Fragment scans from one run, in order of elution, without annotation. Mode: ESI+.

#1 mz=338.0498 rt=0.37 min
71.0402 / 0.20
73.0386 / 0.03
88.0653 / 0.23
126.0614 / 0.02
144.1002 / 0.06
162.0538 / 0.11
177.0433 / 1.00
179.0406 / 0.96
220.0359 / 0.05
232.0419 / 0.14
283.0504 / 0.13
285.0519 / 0.30

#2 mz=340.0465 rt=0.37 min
71.0381 / 0.16
73.0355 / 0.07
88.0643 / 0.08
90.0628 / 0.09
112.8933 / 0.21
112.9062 / 0.06
160.0387 / 0.08
176.0661 / 0.27
177.0430 / 0.37
179.0387 / 1.00
181.0382 / 0.61
224.0280 / 0.21
234.0360 / 0.12
252.1192 / 0.03
254.8414 / 0.13
279.1009 / 0.14
287.0526 / 0.10
296.1053 / 0.04
296.1175 / 0.07
312.1490 / 0.07
323.0992 / 1.00
323.1269 / 0.04

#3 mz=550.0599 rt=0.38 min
96.9208 / 0.06
112.8958 / 1.00
114.8952 / 0.73
135.9762 / 0.20
138.9377 / 0.27
165.9699 / 0.15
202.9628 / 0.33
244.9516 / 0.18
267.9229 / 0.28
268.9959 / 0.09
276.8966 / 0.19
284.9665 / 0.10
388.7211 / 0.57
496.6009 / 0.38
550.0522 / 0.27

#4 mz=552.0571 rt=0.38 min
112.8978 / 1.00
114.8924 / 0.58
241.9951 / 0.21
244.7882 / 0.28
244.9538 / 0.28
260.9336 / 0.36
262.7697 / 0.15
268.8327 / 0.15
270.8218 / 0.30
271.8471 / 0.30
276.8995 / 0.22
278.8978 / 0.45
279.9014 / 0.56
286.7621 / 0.15
292.8793 / 0.15
293.8874 / 0.15
329.0114 / 0.24
392.7053 / 0.36
411.7907 / 0.36
411.9354 / 0.27
411.9626 / 0.64
435.9019 / 0.19

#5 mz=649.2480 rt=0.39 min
112.8954 / 0.19
114.8918 / 0.18
136.9375 / 0.15
218.9398 / 0.14
231.1128 / 0.16
292.8788 / 0.38
294.8741 / 0.19
299.1349 / 0.29
300.9460 / 0.13
301.1204 / 0.35
316.9176 / 0.32
320.9235 / 0.22
331.1222 / 0.18
354.9749 / 0.18
468.9600 / 0.20
472.8468 / 0.16
531.2180 / 0.13
548.7852 / 0.23
548.9438 / 0.23
550.7857 / 0.29
588.9270 / 0.16
649.2509 / 1.00

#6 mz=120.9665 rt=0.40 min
61.0396 / 0.31
61.0649 / 1.00
79.9866 / 0.14
79.9929 / 0.07

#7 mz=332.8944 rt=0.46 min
136.9407 / 1.00
234.9178 / 0.67
332.8912 / 0.17

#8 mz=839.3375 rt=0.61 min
425.1360 / 0.31
453.1671 / 1.00
839.3392 / 0.11

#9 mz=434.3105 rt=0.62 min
59.0628 / 0.07
107.0855 / 0.04
119.0861 / 0.35
120.0896 / 0.25
121.0924 / 0.07
135.0808 / 0.15
136.0846 / 0.10
137.0861 / 0.04
281.1407 / 0.02
282.1414 / 0.06
283.1442 / 0.07
399.2087 / 0.02
416.2161 / 0.03
417.2171 / 1.00
434.3100 / 0.46

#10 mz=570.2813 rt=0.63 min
89.0612 / 0.02
116.9677 / 0.09
152.9875 / 0.03
156.0394 / 0.03
156.0784 / 0.10
156.1123 / 0.07
156.1393 / 0.02
177.1145 / 0.04
195.0364 / 0.94
371.2206 / 0.07
391.2777 / 0.02
438.1917 / 0.03
517.3822 / 0.02
553.4169 / 0.04
570.2872 / 1.00

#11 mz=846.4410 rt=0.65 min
119.0860 / 0.11
135.0806 / 0.03
281.1380 / 0.06
415.2099 / 1.00
432.2367 / 0.44
846.4393 / 0.18

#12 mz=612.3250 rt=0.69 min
91.0553 / 0.04
116.9636 / 0.02
195.0356 / 0.19
196.0422 / 0.09
197.0509 / 0.06
198.1276 / 1.00
198.1562 / 0.06
198.1868 / 0.03
225.1951 / 0.05
226.1988 / 0.03
237.0827 / 0.05
355.0648 / 0.03
398.2226 / 0.03
437.1916 / 0.08
438.1808 / 0.06
453.1641 / 0.06
454.1711 / 0.02
552.1223 / 0.08
552.1508 / 0.22

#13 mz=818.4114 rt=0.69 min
119.0858 / 0.10
135.0791 / 0.03
267.1224 / 0.02
281.1365 / 0.05
387.1807 / 0.32
404.2081 / 0.17
415.2108 / 1.00
432.2369 / 0.57
818.4124 / 0.20

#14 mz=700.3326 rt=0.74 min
119.0856 / 0.03
135.0774 / 0.02
201.0539 / 0.05
285.1242 / 0.04
286.1433 / 1.00
415.2039 / 0.10
415.2232 / 0.03
432.2324 / 0.05
453.1674 / 0.17
454.1680 / 0.21
682.4608 / 0.03
700.3365 / 0.09

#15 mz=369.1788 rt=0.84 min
83.0496 / 0.12
175.0155 / 0.07
227.0477 / 0.05
257.0582 / 0.14
309.1715 / 0.02
313.1197 / 1.00
369.1825 / 0.64

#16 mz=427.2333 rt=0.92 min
59.0622 / 0.37
89.0609 / 0.01
134.0909 / 0.02
159.0772 / 0.01
232.9910 / 0.02
233.0058 / 0.02
262.9836 / 0.01
284.1668 / 0.02
297.1324 / 0.02
298.1328 / 0.01
324.3170 / 0.02
344.9934 / 0.03
363.3225 / 0.01
367.1810 / 0.01
390.9915 / 0.01
391.3349 / 0.01
392.3238 / 0.01
409.0018 / 0.01
410.3251 / 0.05
427.2354 / 1.00

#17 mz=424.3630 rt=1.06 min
59.0631 / 0.06
89.0609 / 0.14
116.9693 / 0.12
133.0864 / 0.15
149.0240 / 0.16
151.0982 / 0.07
177.1162 / 0.09
195.0368 / 0.47
195.1254 / 0.26
230.2481 / 0.87
239.1486 / 0.68
347.0196 / 0.05
351.1033 / 0.07
371.2875 / 0.07
389.2485 / 0.06
389.2872 / 0.07
389.3141 / 0.12
407.2210 / 0.07
407.2742 / 0.06
407.3334 / 0.64
407.3657 / 0.08
424.3586 / 1.00

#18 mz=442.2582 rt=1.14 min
83.0487 / 0.02
119.0878 / 0.12
129.0548 / 0.03
135.0792 / 0.04
263.1266 / 1.00
397.2010 / 0.85
442.2575 / 0.21

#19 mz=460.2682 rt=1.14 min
59.0685 / 0.02
119.0853 / 0.66
135.0769 / 0.04
135.0873 / 0.08
135.1171 / 0.02
281.1296 / 0.07
281.1462 / 0.02
415.1911 / 0.12
415.2156 / 0.55
415.2491 / 0.06
419.1711 / 0.09
460.2673 / 1.00

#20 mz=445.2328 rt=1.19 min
57.0762 / 0.01
59.0635 / 0.36
59.0721 / 0.05
119.0973 / 0.01
133.0808 / 0.01
177.1049 / 0.05
266.1405 / 0.02
278.2196 / 0.02
283.1614 / 0.02
293.1805 / 0.06
341.0184 / 0.26
384.9703 / 0.07
400.2326 / 0.02
400.2493 / 0.09
428.2951 / 0.07
429.0797 / 0.12
445.2323 / 1.00

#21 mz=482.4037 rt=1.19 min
89.0614 / 0.13
125.0051 / 0.03
133.0871 / 0.16
177.1088 / 0.14
184.0738 / 0.67
195.1165 / 0.02
223.0575 / 0.02
283.1702 / 0.62
317.2368 / 0.05
331.2619 / 0.06
365.2663 / 0.04
429.3309 / 0.25
447.3360 / 0.08
447.3522 / 0.02
465.3621 / 0.17
465.3777 / 0.26
482.4070 / 1.00

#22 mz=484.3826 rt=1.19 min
88.0788 / 0.05
89.0619 / 0.03
133.0856 / 0.16
151.1136 / 0.02
177.1082 / 0.02
263.1270 / 0.15
265.1640 / 0.02
273.2466 / 0.03
279.2505 / 0.05
319.2548 / 0.03
327.1851 / 0.02
327.2018 / 0.11
389.3399 / 0.08
397.1989 / 0.17
403.3551 / 0.23
413.3473 / 0.18
421.3680 / 0.02
431.3475 / 0.27
449.3600 / 0.30
467.3621 / 0.60
484.3799 / 1.00

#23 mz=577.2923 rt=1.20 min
57.0709 / 0.01
59.0636 / 0.13
89.0599 / 0.01
133.0852 / 0.03
195.0327 / 0.01
277.2249 / 0.06
278.2137 / 0.06
419.1736 / 0.19
560.3812 / 0.23
577.2900 / 1.00

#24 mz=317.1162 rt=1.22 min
95.0861 / 0.12
98.9820 / 0.10
164.1516 / 0.13
196.9245 / 0.07
254.1923 / 0.12
256.9635 / 1.00
264.2468 / 0.04
274.9770 / 0.31
281.2506 / 0.13
282.2493 / 0.57
300.2440 / 0.09
317.1118 / 0.66

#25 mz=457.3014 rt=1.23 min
59.0622 / 0.53
60.0607 / 0.03
60.0733 / 0.02
111.0970 / 0.04
135.0827 / 0.03
161.1297 / 0.07
161.1364 / 0.04
256.9675 / 0.02
293.0030 / 0.07
314.9847 / 0.18
337.2056 / 0.05
396.9842 / 0.11
397.0079 / 0.04
399.2571 / 0.19
457.3034 / 1.00

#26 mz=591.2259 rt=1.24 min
59.0639 / 0.04
116.9691 / 0.08
195.0355 / 1.00
397.2899 / 0.06
419.1875 / 0.03
531.2530 / 0.04
532.2476 / 0.19

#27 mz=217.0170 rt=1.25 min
56.9695 / 0.01
71.9554 / 0.04
97.0093 / 0.01
98.9750 / 0.21
111.0430 / 0.02
129.0679 / 0.04
156.9310 / 0.02
157.0164 / 0.01
157.0260 / 0.03
158.0121 / 0.10
217.0192 / 1.00

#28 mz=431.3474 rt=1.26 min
59.0625 / 0.72
116.9693 / 0.02
195.0361 / 0.11
237.0804 / 0.13
253.1877 / 0.02
271.2057 / 0.06
413.2857 / 0.02
413.3051 / 0.07
431.3455 / 1.00

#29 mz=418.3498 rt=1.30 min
121.0922 / 0.01
135.1194 / 0.05
224.2053 / 0.06
256.9581 / 0.05
355.2787 / 0.15
355.2908 / 0.03
373.2952 / 0.04
383.2855 / 0.17
383.3259 / 0.09
400.2987 / 0.11
400.3439 / 0.19
401.2156 / 0.06
401.2537 / 0.11
401.3386 / 0.09
418.3462 / 1.00

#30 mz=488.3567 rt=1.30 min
71.0869 / 0.03
89.0585 / 0.04
121.0633 / 0.04
133.0838 / 0.08
165.0830 / 0.06
209.1173 / 0.02
221.1379 / 0.03
233.1786 / 0.03
233.1951 / 0.05
277.2206 / 0.13
321.2371 / 0.04
321.2447 / 0.07
359.1881 / 0.07
359.2060 / 0.20
359.2388 / 0.02
391.3431 / 0.05
417.3729 / 0.09
428.0174 / 0.08
435.3806 / 0.03
471.3057 / 0.03
471.3325 / 0.67
488.3536 / 1.00

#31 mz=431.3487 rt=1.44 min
59.0628 / 0.56
116.9694 / 0.03
195.0350 / 0.10
237.0816 / 0.13
431.3461 / 1.00

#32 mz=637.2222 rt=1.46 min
59.0626 / 0.13
133.0893 / 0.01
217.0097 / 0.01
247.2135 / 0.01
291.2342 / 0.01
292.2346 / 0.01
577.3792 / 0.02
619.4347 / 0.01
620.4312 / 0.06
635.1616 / 0.01
637.2180 / 1.00

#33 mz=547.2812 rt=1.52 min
59.0633 / 0.04
89.0608 / 0.05
121.0658 / 0.04
133.0857 / 0.10
165.0907 / 0.04
166.0941 / 0.02
177.1126 / 0.06
178.1181 / 0.03
184.0728 / 0.08
185.0775 / 0.02
209.1178 / 0.03
247.2056 / 0.05
248.2082 / 0.07
291.2311 / 0.09
292.2343 / 0.13
335.2598 / 0.03
336.2626 / 0.05
403.2329 / 0.07
404.2364 / 0.17
529.3691 / 0.07
530.3762 / 1.00
547.2805 / 0.29

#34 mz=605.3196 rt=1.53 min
59.0632 / 0.08
195.0337 / 0.04
217.0164 / 0.07
279.0996 / 0.01
317.1770 / 0.16
318.1828 / 0.01
335.1895 / 0.02
377.1942 / 0.01
411.0496 / 0.08
411.0919 / 0.01
411.2538 / 0.04
425.1591 / 0.03
442.3378 / 0.01
443.1696 / 0.01
485.1664 / 0.01
485.1878 / 0.01
501.1367 / 0.01
507.3388 / 0.01
545.0953 / 0.03
545.3887 / 0.07
547.3663 / 0.01
605.3181 / 1.00

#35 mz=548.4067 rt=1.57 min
59.0625 / 0.05
133.0871 / 0.04
134.0912 / 0.02
135.0884 / 0.02
166.0917 / 0.01
177.1127 / 0.02
184.0718 / 0.07
184.0874 / 0.01
248.2138 / 0.02
249.2153 / 0.03
291.2323 / 0.03
292.2385 / 0.02
293.2422 / 0.05
337.2705 / 0.04
404.2475 / 0.02
405.2367 / 0.08
443.3324 / 0.03
487.3484 / 0.03
530.3441 / 0.03
530.3759 / 0.03
531.3735 / 0.35
548.4003 / 1.00

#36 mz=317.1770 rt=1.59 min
59.0612 / 0.02
69.0685 / 0.04
98.9739 / 0.02
154.0290 / 0.05
196.9201 / 0.11
196.9481 / 0.10
214.9600 / 0.03
256.9676 / 0.37
271.1056 / 0.03
317.1784 / 1.00

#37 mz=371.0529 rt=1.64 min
59.0640 / 0.29
71.0845 / 0.12
88.9361 / 0.05
116.9673 / 0.48
121.0661 / 0.08
122.0677 / 0.12
165.0892 / 0.09
166.0956 / 0.10
195.0357 / 0.76
209.1105 / 0.05
227.1288 / 0.41
228.1299 / 0.39
232.9850 / 0.06
268.2605 / 0.10
268.9408 / 0.06
293.0137 / 0.06
310.9935 / 0.10
311.0047 / 0.06
329.0111 / 0.30
353.0422 / 0.05
354.2768 / 0.15
371.0551 / 1.00

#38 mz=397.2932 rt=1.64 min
59.0661 / 0.08
71.0869 / 0.03
89.0593 / 0.07
121.0650 / 0.17
133.0859 / 0.11
135.0845 / 0.12
147.0829 / 0.04
149.0250 / 0.24
150.0235 / 0.25
165.0865 / 0.04
165.0967 / 0.26
174.9183 / 0.06
203.0970 / 0.04
207.1049 / 0.07
216.9513 / 0.09
256.9641 / 0.08
263.1261 / 0.08
271.1561 / 0.74
277.0321 / 0.08
337.0746 / 0.09
380.2126 / 0.10
397.2893 / 1.00

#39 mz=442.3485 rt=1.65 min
59.0624 / 0.05
271.1522 / 0.05
291.1553 / 0.05
316.1744 / 0.03
316.1963 / 0.04
327.2859 / 0.03
369.0579 / 0.03
384.3065 / 0.05
397.2845 / 0.05
397.3003 / 0.01
407.2443 / 0.05
425.3347 / 0.06
442.3532 / 1.00

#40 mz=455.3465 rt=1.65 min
57.0826 / 0.02
59.0638 / 0.38
119.0873 / 0.04
149.0174 / 0.02
261.1147 / 0.05
313.2668 / 0.18
314.2733 / 0.75
397.3214 / 0.02
437.2707 / 0.09
437.2972 / 0.04
438.3648 / 0.17
455.3445 / 1.00

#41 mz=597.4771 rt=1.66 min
59.0624 / 0.18
104.1076 / 0.32
475.2102 / 0.14
478.2511 / 0.09
478.2682 / 0.10
498.3505 / 0.14
524.0976 / 0.10
534.3116 / 0.04
535.2848 / 0.18
580.1735 / 0.13
597.4747 / 1.00

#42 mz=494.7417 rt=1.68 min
125.0141 / 0.11
183.0440 / 0.39
184.0773 / 1.00
431.3546 / 0.59

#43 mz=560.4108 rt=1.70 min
71.0877 / 0.01
89.0573 / 0.02
121.0657 / 0.04
133.0887 / 0.07
162.9552 / 0.05
165.0907 / 0.03
177.1133 / 0.02
261.2214 / 0.02
305.2424 / 0.02
305.2532 / 0.06
315.1808 / 0.02
393.2949 / 0.02
403.2321 / 0.11
463.4181 / 0.02
496.3494 / 0.01
501.2291 / 0.04
501.2472 / 0.05
501.2677 / 0.01
543.2899 / 0.02
543.3892 / 0.27
543.4276 / 0.03
560.4147 / 1.00

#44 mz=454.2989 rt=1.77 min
216.0644 / 0.02
282.2798 / 0.07
313.2736 / 0.86
393.2426 / 0.06
436.2827 / 0.27
454.2925 / 1.00

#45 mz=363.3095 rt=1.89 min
59.0675 / 0.04
71.0860 / 0.03
89.0601 / 0.14
133.0861 / 0.21
151.0986 / 0.03
177.1152 / 0.06
195.0325 / 0.07
195.1226 / 1.00
242.9547 / 0.03
242.9801 / 0.04
251.0455 / 0.09
302.0157 / 0.02
303.2186 / 0.41
303.2445 / 0.03
304.2143 / 0.04
321.2204 / 0.06
322.1889 / 0.05
328.2454 / 0.03
328.2747 / 0.07
346.0036 / 0.05
346.0208 / 0.05
363.3070 / 0.75

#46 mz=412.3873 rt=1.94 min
59.0626 / 1.00
100.1125 / 0.12
149.0187 / 0.04
150.0260 / 0.04
151.0293 / 0.05
197.1552 / 0.02
214.1784 / 0.04
217.0154 / 0.79
218.0214 / 0.83
232.9837 / 0.21
293.0088 / 0.15
352.0413 / 0.14
352.2112 / 0.04
352.3206 / 0.04
377.2235 / 0.02
377.2983 / 0.06
395.2302 / 0.05
395.2513 / 0.02
395.3006 / 0.02
395.3133 / 0.03
395.3880 / 0.05
412.3881 / 0.83

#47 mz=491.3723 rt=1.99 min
59.0643 / 0.05
100.1073 / 0.01
167.0841 / 0.02
195.0349 / 0.02
211.1319 / 0.06
217.0208 / 0.03
239.1609 / 0.10
251.1949 / 0.02
267.0496 / 0.03
296.9916 / 0.02
297.2380 / 0.38
303.2353 / 0.04
323.1036 / 0.05
379.1666 / 0.01
431.1753 / 0.01
435.2263 / 0.06
447.6608 / 0.02
491.3701 / 1.00

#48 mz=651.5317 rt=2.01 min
59.0634 / 0.17
95.1144 / 0.01
184.0690 / 0.02
195.0347 / 0.01
217.0164 / 0.04
261.1129 / 0.01
371.2082 / 0.01
457.2840 / 0.03
457.3317 / 0.06
457.3420 / 0.02
511.3566 / 0.07
560.3144 / 0.05
634.4093 / 0.04
651.5291 / 1.00

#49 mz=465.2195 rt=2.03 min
119.0873 / 0.05
131.0857 / 0.03
164.1489 / 0.03
195.0284 / 0.22
197.0725 / 0.14
220.1208 / 0.42
225.0665 / 0.15
235.1473 / 1.00
237.1591 / 0.11
237.1682 / 0.04
281.1155 / 0.12
283.0498 / 0.04
313.1426 / 0.17
327.9885 / 0.13
331.1489 / 0.18
343.0165 / 0.21
394.3127 / 0.10
448.3495 / 0.31
465.2165 / 0.05

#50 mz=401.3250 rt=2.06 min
59.0641 / 0.14
59.0713 / 0.05
69.0720 / 0.08
83.0896 / 0.03
97.0999 / 0.05
141.0535 / 0.11
240.2333 / 0.62
263.2717 / 0.08
267.1644 / 0.17
289.0570 / 0.48
296.9639 / 0.08
301.1680 / 0.25
309.2788 / 0.29
341.1540 / 0.13
343.2930 / 0.22
383.3205 / 1.00
401.3266 / 0.63

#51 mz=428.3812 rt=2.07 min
59.0626 / 0.66
85.0283 / 0.04
85.0498 / 0.03
89.0577 / 0.01
100.1129 / 0.02
103.0746 / 0.02
169.0471 / 0.15
240.1332 / 0.01
271.1551 / 0.14
325.3462 / 0.02
326.2199 / 0.02
368.0029 / 0.07
369.2010 / 0.26
369.2257 / 0.14
375.3233 / 0.02
393.3300 / 0.11
411.3087 / 0.16
411.3305 / 0.04
411.3506 / 0.04
428.3841 / 1.00

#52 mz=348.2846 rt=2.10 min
113.0570 / 1.00
159.0785 / 0.07
307.1903 / 0.29
313.2681 / 0.30

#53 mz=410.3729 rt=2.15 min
59.0629 / 0.50
113.1329 / 0.01
115.0750 / 0.01
149.0227 / 0.22
167.0337 / 0.02
169.1831 / 0.02
254.2270 / 0.01
261.1430 / 0.01
279.1574 / 0.01
352.3171 / 0.02
375.2499 / 0.02
393.2223 / 0.08
393.3228 / 0.01
410.3741 / 1.00

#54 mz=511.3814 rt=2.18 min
86.0975 / 0.04
104.1073 / 0.22
105.1107 / 0.06
124.9997 / 0.06
184.0730 / 1.00
185.0760 / 0.27
328.2921 / 0.06
434.2716 / 0.02
493.3451 / 0.52
509.7158 / 0.03

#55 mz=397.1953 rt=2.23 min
67.0545 / 0.02
83.0501 / 0.02
98.9807 / 0.03
119.0866 / 1.00
133.0653 / 0.09
135.0835 / 0.11
149.0222 / 0.15
150.0217 / 0.03
150.0315 / 0.05
196.1299 / 0.02
197.1319 / 0.03
199.1139 / 0.05
256.9690 / 0.04
263.1263 / 0.11
274.9789 / 0.04
295.0341 / 0.03
314.2108 / 0.03
335.2938 / 0.05
352.3155 / 0.23
380.2171 / 0.19
380.3242 / 0.03
380.3386 / 0.10

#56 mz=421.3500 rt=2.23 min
89.0631 / 0.24
133.0875 / 0.25
177.1095 / 0.03
239.1480 / 1.00
268.9844 / 0.15
275.0117 / 0.12
313.9995 / 0.13
338.9725 / 0.30
361.0755 / 0.18
361.2230 / 0.09
421.3563 / 0.81

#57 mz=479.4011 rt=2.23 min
59.0632 / 0.13
195.0404 / 0.06
359.2140 / 0.05
372.1111 / 0.05
479.4009 / 1.00

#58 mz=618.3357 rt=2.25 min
88.0766 / 0.08
119.0873 / 0.08
133.0656 / 0.02
135.0778 / 0.01
261.1104 / 0.01
263.1298 / 0.04
307.1054 / 0.01
307.1282 / 0.01
397.1937 / 0.02
397.2047 / 0.03
411.1728 / 0.02
411.1920 / 0.01
474.2654 / 0.01
531.2717 / 0.24
531.3107 / 0.01
532.0067 / 0.01
533.3405 / 0.05
618.3417 / 1.00

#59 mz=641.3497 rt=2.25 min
111.0914 / 1.00
195.0392 / 0.13
371.0487 / 0.02
581.3915 / 0.09
583.2426 / 0.06

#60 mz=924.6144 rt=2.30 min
195.1228 / 0.32
217.0166 / 0.03
377.3250 / 0.62
394.3512 / 1.00
411.0436 / 0.09
412.0497 / 0.05
531.2689 / 0.03
548.2967 / 0.04
668.2756 / 0.05
864.4067 / 0.03
924.6276 / 0.19

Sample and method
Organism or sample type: Homo sapiens
This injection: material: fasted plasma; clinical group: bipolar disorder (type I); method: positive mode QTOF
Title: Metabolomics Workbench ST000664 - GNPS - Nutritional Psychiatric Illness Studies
